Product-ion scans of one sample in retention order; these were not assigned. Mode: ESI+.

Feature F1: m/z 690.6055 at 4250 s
95.0848   36.3
97.1013   41.5
109.1008   44.7
123.1164   100.0
137.1318   41.4
151.1469   59.9
184.0728   61.6
270.2798   38.1
284.2934   80.1
366.3714   47.0

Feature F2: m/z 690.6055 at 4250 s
369.3976   45.1
370.3711   100.0
371.3699   54.4
632.7504   9.4
654.8520   12.8
655.7714   8.6
661.8795   11.7
671.8936   23.0
672.8571   71.3
673.7774   76.8

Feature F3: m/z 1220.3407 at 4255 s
353.3965   2.4
592.6652   2.1
608.6685   16.5
609.6718   65.5
610.6755   100.0
611.6786   68.2
612.6815   16.5

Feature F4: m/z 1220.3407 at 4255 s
608.8131   16.3
609.8563   66.5
610.7968   100.0
611.7491   65.9
612.7178   18.1

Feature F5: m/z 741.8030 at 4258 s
132.1379   17.4
133.1411   5.9
608.6689   4.7
609.6719   36.4
610.6753   100.0

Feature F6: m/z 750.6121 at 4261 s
361.3181   9.7
364.3920   31.3
367.2855   23.6
387.3878   18.2
390.3912   26.7
503.5174   11.7
597.2357   12.6
715.8888   21.1
732.5875   97.4
733.7338   100.0

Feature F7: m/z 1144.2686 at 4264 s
803.6466   19.7
891.7781   100.0
892.7344   33.6
1084.5985   40.7
1087.5890   17.0
1098.3721   17.6
1108.1284   16.6
1112.2887   15.8
1126.2897   88.4
1127.1323   28.1

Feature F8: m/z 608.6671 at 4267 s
296.4127   19.2
352.4901   25.8
590.8262   100.0
591.8158   31.8

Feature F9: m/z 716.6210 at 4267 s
90.9981   54.7
95.0852   84.5
97.1010   62.2
109.1009   100.0
111.1163   69.6
123.1161   87.9
137.1319   69.8
151.1470   78.7
165.1630   65.1
575.4968   55.8

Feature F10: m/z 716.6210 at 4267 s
369.3696   41.3
370.3469   100.0
371.3471   59.6
575.6464   2.5
683.8527   2.7
684.8129   4.8
697.8096   5.8
698.7831   9.7
699.7009   34.9

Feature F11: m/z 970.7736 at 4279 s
645.6052   35.3
646.6235   66.2
647.5977   100.0
648.6038   16.7
649.6355   33.1
650.6697   9.6
651.6451   32.5
652.6324   15.6
653.6268   18.9
953.0830   10.5

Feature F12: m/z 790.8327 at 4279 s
184.0727   100.0
185.0765   14.6

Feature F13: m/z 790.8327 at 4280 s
184.0359   6.6
605.6628   31.3
649.6093   6.9
716.8400   8.2
738.0101   12.1
755.0753   8.7
755.9165   100.0
772.0903   6.4
772.9526   29.6
773.8715   34.8

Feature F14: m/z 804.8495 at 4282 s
109.1012   2.1
155.1175   4.7
184.0727   100.0
267.2658   5.0
270.1226   2.8
435.1427   3.1
691.7441   2.6
786.8460   3.2

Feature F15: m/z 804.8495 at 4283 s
184.0713   23.9
691.9241   22.3
744.8651   10.5
745.7794   7.8
751.9923   8.2
768.8588   11.5
769.9652   29.3
772.9054   7.6
786.9216   100.0
787.9437   55.8

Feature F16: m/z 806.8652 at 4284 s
184.1418   7.8
484.5646   8.8
536.5989   8.9
730.9402   13.8
747.7321   11.6
754.0278   9.7
770.8926   7.5
771.9246   32.0
788.9282   100.0
789.9690   87.7

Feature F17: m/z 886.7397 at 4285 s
601.6302   15.8
602.6074   13.9
603.6080   12.3
604.6730   12.0
629.7387   13.8
827.0149   10.9
841.1006   11.3
868.0280   32.0
869.0345   100.0
869.9183   32.4

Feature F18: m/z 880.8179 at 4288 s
552.6221   8.6
577.6894   23.3
578.6805   75.1
579.6622   100.0
580.6500   72.9
581.6257   74.3
605.6575   14.4
606.6599   58.4
607.6470   73.8
863.9054   21.0

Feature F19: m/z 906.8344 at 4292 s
577.6846   20.3
578.6707   32.0
579.6624   29.3
604.7290   45.0
605.7053   74.9
606.6916   91.0
607.6683   100.0
632.6924   19.3
633.7174   29.3
889.9781   36.0

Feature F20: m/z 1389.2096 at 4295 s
764.8099   37.7
779.7415   29.6
785.6337   51.5
932.0365   29.8
972.0090   32.4
983.0939   39.4
1218.4351   39.0
1330.5226   45.9
1372.4879   100.0
1373.5820   39.9

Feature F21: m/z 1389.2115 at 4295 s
762.8481   63.2
765.9246   24.8
783.6349   22.8
1105.0385   35.9
1296.7329   23.9
1329.4448   31.6
1330.4681   29.6
1345.5209   37.0
1353.7596   31.8
1371.3885   100.0

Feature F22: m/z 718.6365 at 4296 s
340.3455   3.2
351.2681   7.1
369.3514   45.9
370.3648   100.0
371.3599   54.2
372.2565   2.1
577.5796   14.4
699.9569   7.0
700.9065   15.8
701.7198   23.6

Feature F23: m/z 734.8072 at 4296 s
184.0519   3.2
367.2080   2.2
370.3961   2.7
410.4624   3.5
716.0809   4.0
717.7509   100.0

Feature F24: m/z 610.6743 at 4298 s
591.9516   50.8
592.9948   2.9
610.6666   100.0

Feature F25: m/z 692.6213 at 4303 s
356.3680   15.9
369.3634   13.1
370.3530   25.6
371.3780   7.5
632.6780   3.9
634.5238   3.7
646.8292   4.6
673.9124   6.2
674.8814   43.7
675.7845   100.0

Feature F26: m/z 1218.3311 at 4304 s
296.3297   2.5
608.6680   48.7
609.6718   100.0
610.6752   50.1

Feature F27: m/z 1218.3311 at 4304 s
608.8044   50.4
609.7771   100.0
610.7251   47.5
611.4788   2.1

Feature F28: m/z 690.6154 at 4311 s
95.0854   100.0
97.1011   79.0
109.1008   91.8
111.1159   60.4
123.1165   90.7
184.0717   91.8
338.3749   69.7
356.3896   51.1
366.3686   64.9
661.7311   97.5

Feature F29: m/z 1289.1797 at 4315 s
543.1423   26.2
652.8193   21.3
653.6525   21.4
680.6549   40.2
681.6810   23.6
908.7736   31.3
1090.7599   30.1
1232.4454   39.2
1272.4492   100.0
1273.3594   49.4

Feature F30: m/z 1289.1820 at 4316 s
638.7281   21.7
652.5636   52.0
680.6660   84.7
712.7958   23.7
725.4447   35.9
907.7660   48.2
1090.0229   45.5
1229.1970   20.9
1271.4855   100.0
1272.3645   58.7

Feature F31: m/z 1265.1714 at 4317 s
638.7134   71.3
639.6706   11.9
660.7018   14.7
1177.4070   11.2
1191.4932   10.5
1205.4164   23.0
1235.1157   14.9
1247.3744   100.0
1248.3575   42.2
1257.0024   10.7

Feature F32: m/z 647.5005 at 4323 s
177.1409   30.5
189.1661   9.8
259.2638   29.3
269.2460   40.6
343.2963   4.8
361.2929   100.0
361.9280   4.5
389.2986   90.7
403.3458   13.9
629.7225   4.3

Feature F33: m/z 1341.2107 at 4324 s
714.6273   29.6
734.7499   68.8
736.7773   64.0
738.8204   58.1
764.8146   40.5
765.7213   39.1
1294.4125   37.9
1309.3594   60.2
1323.5535   100.0
1324.3960   49.1

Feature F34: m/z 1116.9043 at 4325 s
367.4028   14.9
863.4957   15.9
864.7349   21.9
1057.3702   35.1
1080.9277   18.0
1085.1807   25.0
1089.2216   15.6
1099.0693   100.0
1100.1992   15.9
1101.2725   13.0

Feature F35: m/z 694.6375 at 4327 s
327.3516   3.2
356.4289   11.2
369.3987   40.6
370.3791   100.0
371.3862   62.6
566.7168   4.6
634.6923   3.1
676.2640   7.4
677.0189   17.2
677.8104   27.8

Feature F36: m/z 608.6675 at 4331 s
296.4194   19.4
352.5100   25.5
590.8314   100.0
591.8240   32.4

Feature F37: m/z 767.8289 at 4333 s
132.1380   18.0
324.3615   10.0
352.3927   10.1
618.6900   8.1
636.7000   100.0

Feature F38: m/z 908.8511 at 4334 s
578.6281   13.0
579.6354   20.2
605.6841   25.3
606.6754   84.8
607.6643   100.0
608.6426   33.9
609.6436   37.0
634.6860   21.9
635.6914   29.8
891.9609   13.0

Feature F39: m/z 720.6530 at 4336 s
184.0865   4.8
351.2736   5.7
353.3181   7.7
369.3544   53.4
370.3690   100.0
371.3561   63.3
552.5990   4.3
702.1492   5.8
702.9456   23.7
703.7899   53.0

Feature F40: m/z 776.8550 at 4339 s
356.3532   2.8
370.3889   4.6
385.3698   2.0
392.3168   3.2
758.0302   4.0
759.0487   28.3
759.9070   100.0

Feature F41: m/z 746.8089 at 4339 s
95.0852   4.2
97.1009   4.2
109.1008   5.2
111.1167   2.9
123.1162   4.6
184.0726   100.0
284.2932   3.7
340.3567   5.5
605.5484   3.2
746.8139   69.6

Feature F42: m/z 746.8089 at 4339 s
184.0540   32.1
422.4002   7.1
547.5488   10.0
605.6339   70.0
686.7278   6.5
688.7737   7.6
710.8749   9.5
711.9021   11.6
728.8510   80.8
729.8391   100.0

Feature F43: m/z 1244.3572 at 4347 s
296.3302   9.4
324.3612   9.7
352.3925   19.1
590.6589   7.0
608.6686   100.0
618.6895   7.6
636.7001   99.6

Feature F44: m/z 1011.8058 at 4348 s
95.0854   100.0
109.1007   64.3
121.1006   58.8
123.1154   58.4
137.1318   35.6
630.9831   35.5
636.6830   49.0
656.5621   48.8
712.6165   37.8
994.0173   83.1

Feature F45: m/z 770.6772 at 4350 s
369.3913   100.0
370.1435   2.7
502.6879   3.7
629.6874   7.5
637.8397   19.1
638.8523   72.2
639.8224   72.0
751.9521   6.6
752.9242   18.4
753.7760   33.2

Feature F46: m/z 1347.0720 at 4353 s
367.3484   26.9
708.8091   11.0
736.8125   59.0
737.8180   16.0
738.7843   16.2
764.7519   100.0
963.7788   16.0
1311.3497   14.3
1328.6395   23.8
1329.5076   39.6

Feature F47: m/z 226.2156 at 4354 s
86.1083   52.8
100.1065   44.7
123.1414   8.1
141.0905   31.4
150.1466   24.1
152.1505   3.6
166.1564   31.0
167.1632   100.0
208.1490   33.6
209.2254   20.5

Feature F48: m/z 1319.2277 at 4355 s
708.7114   49.9
709.7839   19.8
731.0367   18.4
744.8545   17.8
926.6412   22.3
1061.3545   23.3
1178.1989   18.8
1283.1727   19.5
1287.6228   17.9
1301.4945   100.0

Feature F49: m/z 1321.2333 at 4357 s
694.8322   59.4
708.7006   13.6
710.7556   33.9
734.7672   13.9
737.8311   20.0
1205.3760   22.1
1245.5988   17.6
1292.0858   14.0
1303.4094   100.0
1304.4432   35.0

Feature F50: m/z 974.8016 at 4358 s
647.6439   58.4
649.6135   100.0
650.5840   29.4
651.6222   55.4
652.6265   61.9
653.6271   66.6
659.6577   22.0
675.7177   11.9
957.0504   7.9
958.0228   10.2

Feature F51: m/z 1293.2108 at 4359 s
638.8480   26.4
666.7012   25.5
681.7833   22.4
1041.8856   68.9
1081.9819   45.4
1084.3414   27.7
1093.8639   18.1
1233.3026   19.3
1234.3654   21.7
1275.4576   100.0

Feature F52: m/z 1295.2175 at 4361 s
667.8593   19.9
734.8174   19.9
1039.5630   19.1
1043.0005   20.7
1043.9855   20.5
1111.2247   18.7
1236.3135   16.3
1237.3347   17.4
1276.8062   22.1
1277.5348   100.0

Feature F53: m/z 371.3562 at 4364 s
162.1084   48.3
204.1483   50.2
216.1687   50.4
244.1862   96.8
245.1867   100.0
258.2102   48.9
260.2569   65.9
261.2469   64.3
275.3073   58.5
289.3463   59.6

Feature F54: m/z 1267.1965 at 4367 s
638.7190   33.0
639.9460   9.2
713.0191   9.4
929.2008   19.1
945.0687   11.2
1206.5092   12.6
1207.3173   13.6
1237.6647   16.2
1249.3019   100.0
1250.3887   37.6

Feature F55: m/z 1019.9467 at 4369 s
369.3762   100.0
649.7184   24.5
651.7218   58.7
689.8035   29.4
697.7673   15.5
723.8036   14.5
731.7516   22.7
737.8342   52.3
743.8577   14.4
1002.1395   60.8

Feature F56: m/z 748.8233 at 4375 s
95.0848   3.6
97.1009   6.0
184.0726   100.0
244.2630   4.5
268.2991   3.3
272.2942   11.6
300.3254   17.9
328.3537   3.5
356.3877   10.8
730.8098   9.7

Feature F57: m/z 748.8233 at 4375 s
184.0223   11.3
300.3761   5.9
364.3853   12.9
370.4025   8.2
371.3584   4.7
385.4114   4.9
552.7652   8.0
688.8494   5.6
730.8768   59.7
731.9203   100.0

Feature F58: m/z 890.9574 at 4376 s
567.7917   5.2
568.7078   6.3
591.6721   12.0
606.7435   9.8
830.9558   4.8
838.1355   12.9
856.0271   38.1
872.3927   5.9
873.0156   47.2
874.0157   100.0

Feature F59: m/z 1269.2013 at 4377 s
666.6793   23.2
680.9601   16.1
983.6121   12.3
1015.0922   13.7
1209.3269   16.8
1210.1768   14.3
1226.2965   17.7
1237.1431   12.8
1251.4299   100.0
1252.4291   20.5

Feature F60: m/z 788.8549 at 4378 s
184.0116   57.7
284.2988   6.5
520.6953   5.5
603.6829   10.9
728.9456   5.3
752.9199   7.7
753.9852   12.6
759.0161   4.8
770.8192   67.7
771.9032   100.0

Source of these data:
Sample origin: Homo sapiens
Instrument: LTQ Orbitrap Velos
Sample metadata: material: primary lung fibroblasts; method: lipidomics LC-MS/MS, HSST3 column, positive mode; time: 0 h; treatment: icMERS-CoV infection
Data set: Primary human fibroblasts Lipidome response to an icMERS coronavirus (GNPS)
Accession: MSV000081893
